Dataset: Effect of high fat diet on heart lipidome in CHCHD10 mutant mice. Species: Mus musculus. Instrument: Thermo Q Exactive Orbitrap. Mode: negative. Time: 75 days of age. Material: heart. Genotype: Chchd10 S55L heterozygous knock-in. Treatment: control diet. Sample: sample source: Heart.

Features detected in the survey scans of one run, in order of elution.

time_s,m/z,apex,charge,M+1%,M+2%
118,315.081,7.8e4,-,-,-
119,335.061,4.6e5,-,-,-
119,293.049,4.6e5,1,29,-
119,336.091,4.4e5,-,-,-
119,414.070,4.3e5,-,-,-
119,456.002,4.3e5,-,-,-
119,282.084,4.1e5,-,-,-
119,303.050,3.9e5,-,-,-
119,371.132,3.9e5,-,-,-
119,351.035,3.8e5,-,-,-
119,543.062,3.7e5,-,-,-
119,499.051,3.6e5,-,-,-
119,472.054,3.6e5,-,-,-
119,362.121,3.4e5,-,-,-
119,347.113,3.3e5,-,-,-
119,521.033,3.2e5,-,-,-
119,505.106,3.2e5,-,-,-
119,389.132,3.0e5,-,-,-
119,295.001,2.8e5,-,-,-
119,656.024,2.8e5,-,-,-
119,251.018,2.6e5,-,-,-
119,283.114,2.6e5,-,-,-
119,576.960,2.5e5,-,-,-
119,581.019,2.5e5,-,-,-
119,411.993,2.5e5,-,-,-
119,759.916,2.5e5,-,-,-
119,721.961,2.5e5,-,-,-
119,329.086,2.3e5,-,-,-
119,243.966,2.2e5,-,-,-
119,436.098,2.2e5,-,-,-
119,630.121,2.0e5,-,-,-
119,341.006,1.9e5,-,-,-
119,348.105,1.8e5,-,-,-
119,569.907,1.8e5,-,-,-
119,592.988,1.7e5,-,-,-
119,560.986,1.7e5,-,-,-
119,618.980,1.7e5,-,-,-
119,662.022,1.7e5,-,-,-
119,325.032,1.6e5,-,-,-
119,406.937,1.5e5,-,-,-
119,684.005,1.5e5,-,-,-
119,446.084,1.5e5,-,-,-
119,268.070,1.5e5,-,-,-
119,315.072,1.4e5,-,-,-
119,420.125,1.4e5,-,-,-
119,269.055,1.4e5,-,-,-
119,347.070,1.3e5,-,-,-
119,476.006,1.2e5,-,-,-
119,733.093,1.2e5,-,-,-
119,759.056,1.2e5,-,-,-
119,294.017,1.1e5,-,-,-
119,305.047,1.1e5,-,-,-
119,384.036,1.1e5,-,-,-
119,508.016,1.1e5,-,-,-
119,394.103,1.1e5,-,-,-
121,259.940,3.2e5,-,-,-
121,444.033,1.1e5,-,-,-
121,352.082,8.5e4,-,-,-
122,289.068,5.5e5,-,-,-
122,298.024,5.1e5,-,-,-
122,462.192,2.9e5,1,22,-
122,395.132,2.5e5,-,-,-
122,319.078,1.8e5,-,-,-
122,306.058,1.5e5,-,-,-
122,355.076,1.2e5,-,-,-
122,326.124,1.2e5,-,-,-
122,310.078,7.9e4,-,-,-
122,711.111,7.5e4,-,-,-
122,308.099,7.4e4,-,-,-
122,288.084,7.2e4,-,-,-
122,547.925,6.2e4,-,-,-
123,228.993,4.6e5,-,-,-
123,208.986,3.2e5,-,-,-
123,210.983,1.6e5,-,-,-
123,372.105,1.4e5,-,-,-
123,265.019,1.4e5,-,-,-
123,228.064,1.2e5,-,-,-
123,209.067,1.1e5,-,-,-
123,611.145,1.1e5,-,-,-
123,514.284,8.8e4,-,-,-
123,248.040,8.6e4,-,-,-
123,229.156,8.2e4,-,-,-
123,293.013,7.0e4,-,-,-
123,693.119,6.9e4,-,-,-
123,785.154,6.6e4,-,-,-
124,219.015,3.2e5,-,-,-
124,237.062,1.7e5,-,-,-
124,338.073,7.2e4,-,-,-
124,332.097,6.4e4,-,-,-
124,276.041,6.1e4,-,-,-
124,331.115,5.8e4,-,-,-
124,349.064,5.3e4,-,-,-
124,370.082,4.7e4,-,-,-
125,269.088,2.9e5,-,-,-
125,363.055,5.9e4,-,-,-
125,248.925,5.3e4,-,-,-
125,454.139,4.7e4,-,-,-
125,225.099,4.6e4,-,-,-
126,251.995,5.9e5,1,6,8
126,277.074,4.6e5,1,10,-
126,236.021,3.3e5,-,-,-
126,231.032,2.6e5,-,-,-
126,474.044,2.1e5,-,-,-
126,363.111,1.8e5,-,-,-
126,258.050,1.6e5,-,-,-
126,245.048,1.0e5,-,-,-
126,342.088,1.0e5,-,-,-
126,276.077,9.8e4,-,-,-
126,458.070,9.5e4,-,-,-
126,273.050,9.5e4,-,-,-
126,274.034,8.6e4,-,-,-
126,395.061,8.4e4,-,-,-
126,257.076,8.2e4,-,-,-
126,392.120,7.7e4,-,-,-
126,408.097,7.5e4,-,-,-
126,309.047,7.3e4,-,-,-
126,431.141,6.9e4,-,-,-
126,289.038,6.8e4,-,-,-
126,341.080,6.1e4,-,-,-
126,216.068,5.5e4,-,-,-
126,379.086,5.5e4,-,-,-
126,384.114,5.0e4,-,-,-
126,343.118,4.9e4,-,-,-
126,386.114,4.7e4,-,-,-
126,273.043,4.4e4,-,-,-
126,357.106,4.4e4,-,-,-
128,201.038,2.1e5,-,-,-
128,359.125,1.5e5,-,-,-
128,634.302,8.5e4,1,24,-
128,560.276,5.5e4,-,-,-
128,441.120,4.8e4,-,-,-
128,346.127,4.8e4,-,-,-
128,666.072,4.7e4,-,-,-
128,263.009,4.6e4,-,-,-
128,366.050,4.4e4,-,-,-
129,331.084,1.0e5,-,-,-
129,336.016,5.2e4,-,-,-
129,221.012,5.2e4,-,-,-
129,247.119,4.5e4,-,-,-
130,616.292,2.1e5,1,32,-
130,279.072,8.0e4,-,-,-
131,323.099,4.2e5,1,16,-
131,269.044,3.8e5,1,11,32
131,261.135,3.7e5,1,14,-
131,233.067,1.3e5,-,-,-
131,277.123,1.0e5,-,-,-
132,324.145,5.5e4,-,-,-
134,301.072,1.8e5,1,18,-
134,257.115,4.4e4,-,-,-
135,329.191,1.2e5,1,21,-
135,298.943,6.6e4,-,-,-
136,313.120,1.1e5,-,-,-
137,659.396,6.4e4,1,34,-
141,329.115,8.8e4,1,22,-
142,431.229,5.3e4,-,-,-
146,228.161,9.5e4,1,13,-
146,341.116,4.7e4,-,-,-
148,201.114,5.1e4,-,-,-
148,630.308,4.5e4,1,32,-
154,497.168,7.6e4,1,31,-
158,447.135,1.1e5,1,21,-
161,329.234,5.7e5,1,21,3
169,327.218,2.0e5,1,21,-
174,325.202,4.4e4,-,-,-
183,469.366,1.3e5,1,31,6
183,532.362,7.7e4,1,28,-
183,254.016,4.5e4,-,-,-
185,270.208,8.6e4,1,16,-
191,581.242,1.1e5,1,38,4
196,488.239,8.8e4,1,27,-
196,431.266,5.0e4,1,21,-
197,410.222,5.6e5,1,22,31
197,499.260,1.4e5,1,29,-
197,464.277,1.2e5,1,29,-
197,472.223,5.0e4,1,23,-
198,785.475,2.2e5,1,52,36
198,466.016,4.7e4,-,-,-
205,333.154,5.3e4,1,28,-
206,329.048,3.9e5,1,13,6
206,375.053,1.5e5,1,14,6
206,392.043,1.1e5,1,16,-
206,365.024,8.6e4,1,14,41
211,581.242,2.1e5,1,40,9
217,243.197,5.8e4,1,20,-
217,432.297,5.5e4,1,30,-
225,431.185,3.5e5,1,21,3
225,448.175,1.6e5,1,23,4
225,421.156,1.4e5,1,19,32
226,311.223,3.6e5,1,21,3
235,382.131,4.9e4,1,20,-
236,350.126,1.6e5,1,13,-
236,333.136,5.0e4,1,13,-
237,537.241,5.2e4,1,34,-
243,269.213,1.3e5,1,19,-
243,458.313,1.1e5,1,26,-
248,390.241,1.1e5,1,23,-
254,643.290,4.8e4,1,37,-
257,568.269,3.3e5,1,32,6
258,309.208,1.3e5,-,-,-
260,484.329,9.2e4,1,30,-
262,295.228,1.1e5,1,19,-
262,539.257,9.6e4,1,23,-
262,609.299,5.6e4,1,27,-
266,687.278,6.9e4,1,38,-
269,544.269,9.8e4,1,36,-
269,498.356,9.3e4,1,28,-
269,239.166,7.4e4,1,19,-
270,396.147,1.5e5,1,21,6
270,379.157,1.3e5,1,20,-
270,481.366,8.8e4,1,28,-
273,309.175,4.2e5,1,15,-
273,595.290,2.0e5,1,29,8
275,279.164,1.4e5,1,15,-
275,555.274,1.0e5,1,27,6
275,215.165,5.2e4,-,-,-
276,520.269,4.8e4,1,22,-
279,315.254,1.1e5,1,17,-
282,562.316,5.6e4,1,36,-
282,227.202,5.4e4,1,19,-
287,565.273,3.0e5,1,28,4
287,421.227,5.8e4,1,22,-
289,531.274,8.1e4,1,28,-
289,551.324,4.9e4,1,33,-
291,353.201,3.1e5,1,19,4
291,381.205,6.0e4,1,15,-
296,315.254,7.9e4,1,15,-
296,528.316,5.7e4,1,27,-
297,507.273,4.1e5,1,26,5
297,271.228,3.4e5,1,17,-
297,460.329,2.5e5,1,26,6
298,538.316,2.2e5,1,28,-
300,512.300,1.2e5,1,24,-
301,397.227,2.6e5,1,16,-
301,621.305,2.5e5,1,34,9
301,680.319,2.0e5,1,38,8
301,629.322,1.1e5,1,35,-
301,664.304,9.2e4,1,30,-
301,602.303,7.4e4,1,34,32
301,748.307,6.0e4,1,34,-
301,742.291,4.7e4,1,39,-
302,591.289,1.5e5,1,29,-
302,485.069,1.1e5,1,28,-
302,552.310,7.1e4,1,27,-
303,253.218,7.5e4,1,16,-
304,386.238,1.2e5,1,24,-
304,241.181,5.3e4,1,18,-
306,441.253,1.2e5,1,28,-
307,570.285,6.5e4,-,-,-
308,485.280,8.0e4,1,23,-
308,455.143,4.6e4,1,17,-
309,410.162,1.9e5,1,24,-
309,393.172,1.8e5,1,24,-
309,653.303,9.7e4,1,42,-
309,529.307,6.4e4,-,-,-
310,571.289,5.1e4,1,25,-
312,407.221,1.5e5,1,21,-
312,303.233,1.2e5,1,19,-
312,508.276,5.1e4,-,-,-
313,295.228,3.8e5,1,28,-
313,708.289,4.7e4,1,41,-
314,656.319,3.3e5,1,32,10
314,592.266,3.1e5,1,32,-
314,605.321,1.8e5,1,37,-
314,323.190,1.4e5,1,18,-
314,528.309,1.3e5,-,-,-
314,640.302,1.3e5,1,32,-
314,578.302,1.2e5,1,34,35
314,609.257,1.1e5,1,29,-
314,724.307,8.8e4,1,36,-
314,660.254,7.0e4,1,50,-
314,622.255,7.0e4,1,35,-
314,644.237,6.4e4,1,27,-
314,1067.611,6.4e4,1,58,-
314,673.311,6.4e4,-,-,-
314,672.292,6.3e4,-,-,-
314,718.290,6.2e4,1,31,-
314,654.237,5.8e4,-,-,-
314,868.518,5.3e4,1,47,-
314,608.240,4.9e4,-,-,-
314,624.203,4.6e4,-,-,-
314,734.261,4.4e4,1,19,81
315,538.315,5.5e5,1,27,6
315,293.179,4.8e5,1,12,5
315,640.327,1.1e5,1,30,-
315,606.303,5.1e4,1,37,-
315,582.237,4.7e4,-,-,-
316,554.331,1.7e5,1,29,-
316,319.228,4.8e4,-,-,-
316,378.157,4.4e4,-,-,-
318,611.314,1.2e5,-,-,-
319,565.273,1.6e5,1,27,-
320,405.205,9.9e4,1,20,-
320,279.233,8.6e4,1,24,-
321,581.321,5.4e5,1,30,7
321,621.305,3.7e5,1,25,6
321,504.310,3.6e5,1,32,7
321,616.303,2.5e5,1,48,-
321,241.181,2.4e5,1,17,-
321,700.306,2.1e5,1,35,11
321,1083.664,1.4e5,1,55,20
321,648.292,1.3e5,-,-,-
321,649.311,1.3e5,1,37,-
321,684.290,9.3e4,1,40,-
321,622.287,8.1e4,1,32,45
321,709.256,5.6e4,-,-,-
321,830.264,5.5e4,-,-,-
321,369.220,5.2e4,-,-,-
321,1151.652,5.1e4,1,75,-
321,778.249,5.1e4,-,-,-
321,497.168,4.9e4,-,-,-
321,533.289,4.8e4,-,-,-
322,554.302,3.0e5,1,32,34
322,557.287,1.4e5,-,-,-
322,694.289,1.4e5,1,33,-
322,844.518,1.1e5,1,41,-
322,710.261,1.0e5,1,20,87
322,291.160,1.0e5,1,20,-
322,762.277,9.3e4,-,-,-
322,556.326,8.5e4,1,25,-
322,716.281,7.9e4,-,-,-
322,1043.612,7.2e4,1,40,-
322,768.294,5.1e4,1,46,-
323,614.347,2.5e5,1,38,7
323,1107.664,4.6e4,1,42,-
326,568.266,2.0e5,1,30,-
326,585.257,8.0e4,1,29,-
326,616.327,5.9e4,1,30,-
326,647.321,5.4e4,1,29,-
326,636.254,4.9e4,-,-,-
327,450.263,2.2e5,1,25,-
327,620.261,1.3e5,1,30,-
327,637.254,5.2e4,1,41,-
328,367.216,9.9e4,1,20,-
329,512.359,1.1e5,1,31,-
329,323.259,9.6e4,-,-,-
331,637.330,3.1e5,1,34,8
331,653.302,2.0e5,1,36,7
331,267.197,1.3e5,1,20,-
332,591.288,2.9e5,1,32,6
333,504.310,2.3e5,1,26,-
333,544.266,1.2e5,1,37,-
333,948.373,1.2e5,1,51,17
333,249.978,9.9e4,-,-,-
333,319.228,8.9e4,1,24,-
333,235.926,7.1e4,-,-,-
333,684.290,5.9e4,1,31,-
333,555.306,5.6e4,-,-,-
333,1083.663,4.7e4,-,-,-
333,712.262,4.5e4,-,-,-
334,526.295,2.1e5,1,30,-
334,411.242,7.4e4,-,-,-
334,830.593,7.3e4,1,45,-
334,639.278,6.3e4,-,-,-
334,622.289,6.1e4,-,-,-
334,768.294,5.1e4,-,-,-
334,561.257,4.7e4,-,-,-
334,403.231,4.6e4,1,36,-
335,496.269,2.1e5,1,29,-
335,483.273,8.4e4,1,30,-
337,293.213,1.2e5,-,-,-
337,858.534,5.0e4,1,42,-
338,528.274,3.8e5,1,31,5
338,526.316,1.1e5,1,27,-
338,635.276,6.8e4,1,32,-
339,407.188,2.4e5,1,23,3
339,424.178,2.2e5,1,22,-
340,362.237,4.2e5,1,19,4
340,658.335,1.1e5,1,31,-
340,617.304,1.1e5,1,36,-
340,665.293,6.2e4,-,-,-
340,607.338,5.4e4,-,-,-
340,559.305,5.2e4,-,-,-
341,801.985,1.7e5,1,18,-
341,784.994,6.4e4,1,25,-
341,475.175,6.2e4,1,27,-
342,614.347,5.8e5,1,37,8
342,682.335,5.6e4,1,29,-
344,337.206,2.4e5,1,18,-
344,577.277,1.1e5,1,25,16
344,522.284,7.8e4,1,36,-
345,594.269,5.0e4,-,-,-
346,643.320,4.5e5,1,35,8
346,307.195,1.1e5,1,15,-
346,504.274,8.7e4,1,32,-
346,554.288,8.4e4,1,40,-
346,640.363,5.0e4,1,38,-
347,279.233,1.5e5,1,18,-
347,950.389,1.3e5,1,59,19
347,250.145,9.5e4,1,18,-
347,661.292,8.7e4,1,30,-
347,551.261,4.9e4,-,-,-
348,468.333,6.5e4,1,28,-
348,480.274,6.0e4,1,22,-
350,388.253,3.7e5,1,24,5
351,417.211,7.0e4,-,-,-
352,255.233,2.3e5,1,19,-
352,243.197,1.5e5,1,17,-
352,444.334,1.4e5,1,28,-
352,502.295,1.2e5,1,32,-
352,512.321,8.8e4,1,31,-
